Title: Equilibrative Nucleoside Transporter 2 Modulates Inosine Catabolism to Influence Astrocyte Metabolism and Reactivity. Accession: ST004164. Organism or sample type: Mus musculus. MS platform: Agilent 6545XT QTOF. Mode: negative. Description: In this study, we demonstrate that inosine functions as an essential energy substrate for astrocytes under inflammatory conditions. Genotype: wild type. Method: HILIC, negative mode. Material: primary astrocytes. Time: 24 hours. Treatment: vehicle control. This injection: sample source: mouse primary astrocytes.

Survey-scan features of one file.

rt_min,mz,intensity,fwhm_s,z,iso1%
11.74,451.8,4.3e2,37,-,-
11.75,281.1,4.5e2,59,-,-
11.75,490.1,4.5e2,59,-,-
11.76,516.6,4.0e2,31,-,-
11.76,512.6,4.0e2,10,-,-
11.78,483.4,1.1e3,86,-,-
11.78,483.1,5.6e2,60,-,-
11.79,463.0,9.2e2,6,-,-
11.80,622.8,4.2e2,34,-,-
11.81,545.1,5.3e2,26,-,-
11.82,147.0,1.1e3,115,-,-
11.82,467.1,7.8e2,31,-,-
11.82,79.0,4.7e2,14,-,-
11.83,463.4,4.6e2,21,-,-
11.83,456.3,4.0e2,10,-,-
11.87,260.1,7.6e2,41,-,-
11.87,467.5,4.9e2,7,-,-
11.88,617.4,4.1e2,79,-,-
11.90,467.3,5.2e2,19,-,-
11.93,463.0,6.9e2,3,-,-
11.95,252.0,1.1e3,81,-,-
11.96,272.1,4.9e2,81,-,-
11.98,478.4,5.4e2,65,-,-
11.98,455.8,4.9e2,59,-,-
11.99,477.7,1.1e3,80,-,-
12.00,463.0,6.5e2,5,-,-
12.01,478.1,8.1e2,81,-,-
12.04,477.4,5.6e2,81,-,-
12.07,463.0,7.5e2,5,-,-
12.11,463.4,4.7e2,26,-,-
12.12,445.1,4.3e2,4,-,-
12.13,120.0,5.4e2,21,-,-
12.15,456.1,4.8e2,10,-,-
12.17,462.5,4.3e2,9,-,-
12.22,83.0,1.2e3,48,-,-
12.24,463.1,7.0e2,6,-,-
12.27,98.9,2.1e4,56,-,-
12.27,100.9,5.7e3,59,-,-
12.35,467.3,3.9e2,10,-,-
12.37,463.0,7.1e2,3,-,-
12.41,85.0,4.5e2,54,-,-
12.46,463.0,6.0e2,8,-,-
12.47,66.0,1.3e3,81,-,-
12.50,73.0,4.0e2,8,-,-
12.52,146.0,1.4e4,268,-,-
12.59,463.0,4.7e2,10,-,-
12.64,190.0,6.3e3,131,-,-
12.64,234.0,1.9e3,103,-,-
12.65,80.9,4.2e2,97,-,-
12.68,78.9,4.0e2,40,-,-
12.69,463.0,3.9e2,5,-,-
12.76,463.0,3.9e2,6,-,-
13.19,463.1,4.0e2,14,-,-
13.48,73.0,4.4e2,97,-,-
13.67,147.0,5.6e2,3,-,-
13.75,121.0,4.4e2,38,-,-
14.44,73.0,4.1e2,13,-,-
14.65,99.0,4.2e2,129,-,-
14.94,73.0,4.2e2,34,-,-
15.78,73.0,4.5e2,19,-,-
